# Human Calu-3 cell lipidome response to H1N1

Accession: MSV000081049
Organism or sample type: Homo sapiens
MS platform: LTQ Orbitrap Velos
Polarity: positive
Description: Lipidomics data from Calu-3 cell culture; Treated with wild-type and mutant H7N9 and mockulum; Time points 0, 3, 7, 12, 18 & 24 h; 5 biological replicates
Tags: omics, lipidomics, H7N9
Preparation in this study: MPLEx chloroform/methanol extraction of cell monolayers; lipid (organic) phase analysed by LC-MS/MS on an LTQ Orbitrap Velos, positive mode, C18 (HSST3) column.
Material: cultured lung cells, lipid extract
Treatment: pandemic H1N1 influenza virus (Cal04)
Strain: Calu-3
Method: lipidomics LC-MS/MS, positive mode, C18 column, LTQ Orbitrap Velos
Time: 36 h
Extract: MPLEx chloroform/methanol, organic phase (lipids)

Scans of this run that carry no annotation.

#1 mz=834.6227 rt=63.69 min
361.255	14
474.403	100
693.717	2
775.500	2
816.650	17

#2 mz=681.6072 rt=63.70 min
311.233	20
341.283	11
395.385	8
409.339	8
417.297	10
437.388	6
443.237	8
466.517	6
520.672	8
537.606	15
576.615	10
589.638	6
621.254	10
645.726	7
649.502	8
663.656	81
664.694	8
681.608	100

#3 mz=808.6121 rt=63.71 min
250.253	11
278.338	5
361.272	4
425.991	5
448.419	10
524.438	7
600.605	16
625.765	9
628.681	47
630.516	8
646.428	22
685.765	11
688.413	6
749.606	100
765.629	43
773.082	12
785.292	6
799.191	8

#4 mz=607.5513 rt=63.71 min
93.069	13
95.084	100
96.088	37
97.100	46
98.103	17
107.084	13
109.100	60
110.103	27
111.116	19
121.100	32
122.103	16
123.115	24
124.119	12
135.115	23
136.118	15
149.131	11
150.134	9
607.547	12

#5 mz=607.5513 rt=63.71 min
152.094	8
165.197	9
248.195	29
249.254	16
265.207	72
266.331	100
267.247	64
269.306	14
295.288	10
321.233	11
323.348	12
339.342	22
341.405	17
342.289	24
343.301	21
533.683	25
551.418	54
589.697	60

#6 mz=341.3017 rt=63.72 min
95.085	13
96.088	1
97.100	7
103.074	1
109.100	9
110.103	1
111.116	4
121.100	2
122.103	1
123.115	5
135.115	2
136.119	1
137.131	2
149.131	1
151.146	1
267.266	2
285.276	10
341.301	100

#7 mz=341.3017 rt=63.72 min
81.085	10
83.117	10
111.135	12
123.096	23
127.055	4
135.085	6
137.147	11
149.131	4
150.116	5
151.155	5
165.200	4
248.305	4
249.230	25
265.292	8
266.289	13
267.259	75
285.278	100
323.295	6

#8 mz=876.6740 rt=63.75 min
184.010	100
431.228	5
492.524	8
494.354	6
592.426	5
637.470	6
638.478	8
693.584	15
714.470	6
729.710	5
814.220	7
816.517	11
817.637	67
818.558	7
844.670	7
846.571	7
858.631	47
859.908	7

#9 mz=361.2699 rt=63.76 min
91.053	39
93.069	40
95.085	47
105.069	38
107.084	28
109.100	20
117.069	19
119.084	47
121.100	33
129.053	47
131.084	25
133.100	38
135.115	19
147.115	21
203.177	28
269.223	30
287.234	18
361.270	100

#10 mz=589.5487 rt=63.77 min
93.069	4
95.085	26
97.100	100
107.084	4
109.100	19
111.116	54
121.100	11
123.115	11
125.131	10
135.115	9
137.131	5
149.131	6
163.146	4
247.239	4
265.250	6
307.296	4
323.290	5
589.549	18

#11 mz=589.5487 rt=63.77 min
135.167	9
149.057	14
151.192	8
163.040	6
177.157	8
179.232	9
191.120	9
205.227	9
219.144	9
265.268	7
289.344	39
290.277	11
307.378	100
323.365	7
515.699	7
571.624	13
572.581	7
573.544	9

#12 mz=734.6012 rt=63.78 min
184.016	100
449.755	4
478.493	3
551.556	7
588.498	5
589.781	8
593.663	26
609.912	3
610.789	7
633.296	3
676.953	5
686.607	4
692.836	3
711.014	3
715.845	9
716.780	11
717.773	4
724.958	5

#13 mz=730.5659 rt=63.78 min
95.085	2
97.100	1
109.100	2
121.100	2
135.115	2
149.131	1
184.071	15
247.239	1
265.250	2
266.281	1
294.312	4
339.285	100
340.288	1
364.257	4
367.316	27
392.288	19

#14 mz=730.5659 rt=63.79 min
184.147	12
289.241	3
339.340	19
362.371	3
364.332	21
367.352	5
392.348	100
474.434	3
589.759	2
630.845	3
632.502	4
670.548	5
671.536	2
672.599	4
675.307	10
711.945	19
712.793	30
714.021	3

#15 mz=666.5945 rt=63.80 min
95.085	2
95.092	1
139.105	2
184.061	1
198.811	1
203.248	2
284.994	1
293.278	2
295.047	2
311.291	100
318.360	1
324.158	2
339.198	1
339.285	16
367.316	14
421.865	1
631.561	6
648.630	3

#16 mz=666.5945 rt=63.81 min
250.169	2
308.691	10
311.307	100
312.286	33
327.277	10
369.110	3
374.361	16
385.415	4
396.384	6
401.471	8
414.354	9
542.625	19
607.159	5
610.314	10
618.933	10
648.697	20
649.755	5

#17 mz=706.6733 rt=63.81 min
124.999	2
184.071	100
185.075	4
264.266	3
343.695	1
453.211	1
454.219	2
580.355	2

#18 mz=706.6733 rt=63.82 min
184.072	100
185.061	58
202.005	16
345.132	12
365.273	11
448.194	12
451.317	13
454.430	19
547.570	12
561.698	32
579.373	18
580.478	58
581.550	32
583.683	15
587.865	11
664.656	12
688.981	19
690.265	35

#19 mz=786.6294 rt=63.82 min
184.077	100
365.423	4
391.422	3
392.358	4
393.405	12
394.367	15
395.462	3
447.456	4
448.261	6
462.320	5
488.392	16
522.409	3
534.509	3
645.697	22
727.610	21
731.323	5
765.154	6
768.660	9

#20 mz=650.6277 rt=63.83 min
93.069	12
95.084	62
97.100	33
109.100	39
111.116	13
121.100	24
123.115	17
135.115	26
139.111	10
149.131	15
184.069	9
264.265	21
265.268	28
266.281	55
284.292	71
340.294	9
632.623	48
650.636	100

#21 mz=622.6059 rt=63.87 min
221.267	1
379.406	1
380.382	2
419.325	1
459.435	2
477.393	2
510.215	3
521.426	2
546.381	2
549.268	2
561.299	4
566.496	4
578.872	5
586.682	6
604.677	100
605.584	14
607.855	3
622.612	27

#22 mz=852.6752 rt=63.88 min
184.003	100
185.054	3
186.073	2
510.597	4
646.879	2
668.423	2
669.609	6
678.507	2
687.587	2
711.769	23
727.607	2
729.585	6
738.910	3
765.868	2
793.748	50
809.891	4
834.865	7
843.110	3

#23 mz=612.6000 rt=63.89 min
264.211	100
265.174	2
349.234	1
366.352	5
594.621	1
595.683	1

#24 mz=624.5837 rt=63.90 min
160.115	4
267.287	6
279.349	6
283.338	4
297.240	11
338.341	5
339.317	4
340.314	10
341.311	4
342.364	16
368.398	4
392.057	3
441.460	3
448.278	4
554.476	6
582.632	3
606.629	100
607.414	11

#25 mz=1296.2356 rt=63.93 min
434.717	38
445.543	34
565.604	62
697.547	33
717.295	24
735.342	29
772.526	38
933.701	29
989.131	28
1027.928	26
1151.984	26
1208.092	18
1237.543	59
1250.179	70
1254.677	100
1260.468	45
1277.864	39
1279.000	63

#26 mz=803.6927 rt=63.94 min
184.010	100
185.061	10
186.106	6
419.461	2
579.633	3
618.642	1
661.784	3
662.680	43
663.743	1
670.792	1
760.592	2
785.694	14
803.688	17

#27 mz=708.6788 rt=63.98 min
146.980	15
184.071	100
185.075	19
186.076	13
186.171	5
192.049	5
287.173	5
348.967	5
445.037	6
495.254	9
551.320	12
628.773	6
667.223	8
680.057	7

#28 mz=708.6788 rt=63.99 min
184.076	26
185.075	7
397.298	6
547.581	8
563.616	13
567.653	8
581.364	7
582.465	12
585.731	6
632.675	11
648.418	21
650.654	11
663.405	100
666.525	8
667.253	22
673.381	7
690.517	39
691.528	57

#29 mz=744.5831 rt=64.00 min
183.994	100
392.327	1
406.364	1
504.365	8
603.528	23
683.590	3
684.566	17
685.485	6
725.836	4
726.613	8
727.692	2

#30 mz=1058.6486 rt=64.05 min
390.128	11
431.523	10
432.368	10
452.956	10
454.273	9
456.292	12
524.665	9
566.303	11
704.409	14
794.933	12
828.646	12
912.200	11
1002.865	47
1017.304	12
1020.734	47
1022.768	100
1040.884	30
1042.031	9

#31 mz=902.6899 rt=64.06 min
183.995	100
184.904	2
492.503	2
493.304	3
551.354	1
591.937	2
592.620	4
642.551	1
719.804	3
761.597	53
815.570	1
842.534	14
843.706	22
858.753	4
859.703	2
883.953	3
884.886	7
885.806	2

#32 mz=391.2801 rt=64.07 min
113.145	2
149.018	21
167.013	4
179.126	2
260.947	12
263.085	2
279.066	28
293.335	16
294.283	100
295.152	4
305.333	3
319.279	4
333.360	2
346.210	3
347.361	2
348.237	2
373.453	7
374.202	2

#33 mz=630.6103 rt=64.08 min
252.266	12
264.265	100
282.276	20
612.600	2
630.608	2

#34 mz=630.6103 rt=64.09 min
264.226	67
282.316	6
366.410	4
408.466	3
600.658	16
612.652	100
613.758	1

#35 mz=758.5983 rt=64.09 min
183.994	13
266.249	3
281.071	1
294.348	1
339.279	12
364.246	83
367.302	29
390.264	5
392.282	100
393.471	2
395.332	35
420.302	67
446.375	4
448.352	3
503.247	2
617.695	6
740.601	37
741.426	1

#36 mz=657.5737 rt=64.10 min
95.085	17
109.100	13
121.100	13
131.084	16
133.100	13
135.115	11
145.099	15
159.115	19
161.131	11
173.130	17
187.146	12
201.161	30
215.177	25
264.265	12
295.238	19
313.249	100
387.285	14
657.572	15

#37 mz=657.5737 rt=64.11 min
201.100	5
215.181	8
229.234	3
264.239	4
290.265	4
295.198	17
297.302	4
309.331	3
313.194	52
331.341	6
369.334	5
387.270	59
389.308	77
405.271	4
565.615	6
583.586	4
638.621	5
639.588	100

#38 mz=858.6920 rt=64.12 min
184.022	95
489.208	10
495.546	16
518.567	13
537.542	15
549.727	14
673.693	13
696.626	24
717.554	12
718.319	13
768.804	11
769.740	10
810.857	12
814.717	29
815.668	33
840.717	100
841.800	27
849.186	16

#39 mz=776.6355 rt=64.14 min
184.008	100
185.020	27
186.024	10
385.388	2
392.457	2
591.680	18
635.649	7
652.777	5
733.569	1
758.662	2

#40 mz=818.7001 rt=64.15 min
124.998	3
184.071	100
185.074	27
186.075	17
187.079	2

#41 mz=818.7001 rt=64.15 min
183.991	100
185.049	31
186.077	22
613.640	1
633.552	7
677.754	1
694.781	1
695.725	1
720.575	1
759.658	18
775.651	2
798.953	2
800.750	35
801.528	2
809.839	2
818.698	20

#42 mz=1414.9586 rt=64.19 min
276.095	40
586.481	47
668.653	38
741.067	35
810.601	39
812.359	39
814.848	41
822.794	36
1079.601	33
1090.721	33
1273.007	59
1283.680	42
1299.818	54
1354.480	53
1355.666	42
1362.159	37
1371.022	100
1396.264	51

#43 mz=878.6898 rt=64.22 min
184.017	61
594.722	10
612.635	9
692.968	9
694.676	9
695.665	24
696.645	17
715.748	10
716.740	21
737.687	26
818.647	18
819.693	100
847.015	15
849.042	17
860.734	80
861.549	16
869.308	14
874.970	11

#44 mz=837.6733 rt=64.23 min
146.980	16
184.071	34
615.620	3
633.638	2
654.607	13
655.612	100
778.597	4
779.603	42

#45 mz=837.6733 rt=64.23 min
655.551	5
658.640	15
660.793	3
676.709	4
778.684	8
779.659	100
780.591	2
820.849	2

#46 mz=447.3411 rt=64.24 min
98.918	3
109.100	4
123.117	3
149.022	100
179.842	3
184.071	4
188.166	3
301.817	3
349.361	24
352.415	3
414.819	4

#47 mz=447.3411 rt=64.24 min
127.099	10
172.190	3
179.170	6
349.403	73
350.402	100
373.710	13
383.018	6
414.170	4
422.705	5
431.103	24
434.236	13
435.194	16
440.053	29

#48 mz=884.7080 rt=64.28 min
183.988	6
488.228	14
489.291	7
506.380	7
546.367	8
593.253	10
620.452	6
627.341	8
686.545	7
704.584	7
748.549	6
825.698	17
834.785	8
841.734	17
866.382	10
867.237	13
867.977	7
884.705	100

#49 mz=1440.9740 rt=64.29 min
603.738	38
624.568	47
721.615	29
736.000	36
810.744	51
860.869	31
861.696	32
869.633	37
904.022	29
1156.815	67
1203.474	36
1299.800	100
1366.520	43
1378.343	74
1381.269	46
1391.654	50
1423.040	67
1431.948	30

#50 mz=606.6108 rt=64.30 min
95.085	4
97.100	4
109.100	4
111.116	1
121.100	2
123.116	2
137.131	1
236.234	1
237.237	2
265.248	2
266.281	100
267.266	1
284.291	26
340.353	28
588.600	73

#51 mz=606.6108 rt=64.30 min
135.112	2
149.109	1
265.295	11
266.257	40
267.268	4
268.290	1
284.310	10
340.397	10
341.306	1
342.234	1
532.605	5
588.667	100
589.599	4

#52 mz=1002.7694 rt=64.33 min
426.161	9
546.390	8
572.555	6
660.809	8
671.279	5
718.549	5
721.694	5
820.643	5
828.789	6
840.079	6
856.852	6
858.806	4
942.817	21
944.720	5
983.931	26
984.843	100
985.817	12
1002.770	42

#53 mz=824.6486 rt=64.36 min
120.965	5
124.998	2
146.980	4
164.007	15
184.071	100
619.594	4
641.578	3
661.605	9
683.588	14
765.567	17
781.563	7
824.637	7

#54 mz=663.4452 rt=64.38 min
93.069	18
95.084	100
96.088	29
97.100	39
98.103	15
107.084	15
109.100	56
110.103	15
111.116	20
121.100	37
122.103	12
123.116	18
135.115	34
136.119	11
149.130	17
383.137	9
439.197	38
495.260	56

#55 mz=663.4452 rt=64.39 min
247.218	1
248.307	1
265.236	6
266.307	6
321.248	2
322.318	1
323.359	1
462.464	1
551.399	15
588.652	3
607.406	100
608.449	1
645.088	1
645.775	2

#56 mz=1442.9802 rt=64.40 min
740.719	22
783.540	27
843.659	49
852.495	33
870.520	25
877.464	88
882.805	23
1136.989	33
1162.682	38
1218.068	25
1302.281	46
1305.988	28
1336.163	59
1369.952	21
1383.133	35
1407.260	26
1424.327	100
1425.282	27

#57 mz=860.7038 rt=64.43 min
91.053	3
93.069	4
95.084	4
104.105	2
105.069	3
107.085	2
109.100	2
119.084	4
121.100	4
124.998	3
131.084	2
133.099	3
184.071	100
185.074	10
186.076	3
376.389	8
387.285	51
474.364	12

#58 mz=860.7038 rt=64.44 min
415.046	10
474.419	40
543.924	14
615.468	10
624.199	12
654.397	27
657.723	16
677.672	19
720.538	10
737.822	25
801.653	44
802.680	26
817.389	18
830.960	10
838.747	13
842.774	24
843.854	11
860.695	100

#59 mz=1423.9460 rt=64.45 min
585.308	53
804.520	40
822.526	58
823.663	73
824.611	71
848.555	60
849.713	69
857.478	53
865.607	48
874.867	64
875.539	43
877.611	48
1059.946	52
1305.804	100
1336.562	38
1372.072	38
1405.401	97
1406.003	61

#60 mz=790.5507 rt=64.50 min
183.960	42
185.088	4
186.044	4
221.877	1
524.428	4
540.312	2
605.618	100
607.450	2
610.542	4
612.591	2
649.630	8
666.828	7
667.612	1
690.421	1
710.403	1
716.390	1
747.577	4
773.562	3

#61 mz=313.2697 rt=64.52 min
91.053	1
95.085	18
97.100	6
101.059	1
103.074	3
109.100	14
111.043	1
111.115	2
117.089	2
121.100	1
123.115	7
125.095	1
129.053	1
137.131	3
221.224	1
239.234	4
257.244	16
313.270	100

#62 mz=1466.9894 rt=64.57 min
692.673	21
720.686	100
721.797	19
746.566	66
748.013	29
760.881	42
775.000	28
780.032	25
824.854	22
849.416	28
893.941	28
895.502	20
930.898	36
1395.378	22
1406.326	28
1408.086	27
1423.304	24
1449.308	25

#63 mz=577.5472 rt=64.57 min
93.069	6
95.085	48
97.100	100
107.084	7
109.100	32
111.116	50
121.100	16
123.115	21
125.131	11
135.115	17
137.131	9
149.131	9
151.146	5
163.146	5
165.162	4
239.234	4
247.240	4
265.250	7

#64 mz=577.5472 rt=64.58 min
169.082	6
177.160	8
237.163	6
239.179	21
247.188	5
254.251	5
265.124	14
281.114	5
297.274	5
307.029	8
321.311	6
454.347	14
503.478	11
506.483	8
518.673	5
519.660	5
535.442	4
577.551	100

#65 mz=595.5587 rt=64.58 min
95.084	46
97.100	62
104.106	16
107.085	5
108.043	10
109.100	29
111.116	27
123.116	16
135.115	5
151.146	5
184.071	6
310.306	32
311.310	37
313.270	17
314.883	18
316.899	100
358.946	6
400.991	57

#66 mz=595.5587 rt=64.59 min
137.130	16
196.100	16
227.211	36
367.348	19
389.366	12
401.018	23
415.367	9
424.290	100
470.853	18
534.692	34
537.878	64
550.012	52
578.827	100
593.376	59

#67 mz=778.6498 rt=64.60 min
124.998	3
146.980	9
184.071	100
185.075	25
186.075	11
614.616	2
654.608	43

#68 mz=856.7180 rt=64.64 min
184.038	100
390.252	7
481.137	5
496.433	15
506.845	6
600.790	7
673.659	10
713.740	18
714.640	20
715.762	54
716.712	9
797.883	14
798.820	10
813.673	36
822.627	5
837.757	5
838.719	66
839.592	31

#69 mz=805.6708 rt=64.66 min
104.106	1
124.998	3
184.071	100
185.075	33
186.075	22
187.079	2

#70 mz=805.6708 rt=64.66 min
184.022	100
185.038	38
186.112	24
187.177	3
568.627	2
609.347	2
620.874	2
622.707	4
659.825	3
663.652	4
664.733	12
673.815	3
681.744	17
683.564	3
746.757	3
761.062	2
763.048	2
787.595	5

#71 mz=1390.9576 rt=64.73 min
427.466	35
600.425	28
630.725	42
825.407	54
871.736	30
1022.402	29
1024.900	28
1031.150	31
1052.904	28
1120.997	27
1183.516	28
1331.273	39
1332.986	29
1347.250	39
1348.940	68
1358.007	32
1360.681	35
1373.034	100

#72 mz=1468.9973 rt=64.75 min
573.642	26
720.744	79
721.637	23
748.659	100
861.899	29
870.584	26
878.447	43
895.465	26
896.449	47
1187.766	24
1191.816	23
1233.289	25
1371.818	24
1412.166	32
1432.793	30
1449.417	33
1450.665	56
1451.273	34

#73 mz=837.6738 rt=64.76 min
146.980	13
184.071	1
363.285	1
614.615	2
632.626	2
654.608	100
778.600	42
837.674	3

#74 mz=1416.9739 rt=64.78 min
689.575	28
773.547	25
785.010	26
796.814	39
828.627	45
843.682	51
871.380	65
985.039	41
1182.473	31
1219.960	32
1242.479	30
1276.349	51
1285.015	29
1292.217	46
1356.259	32
1381.193	45
1382.804	30
1399.229	100
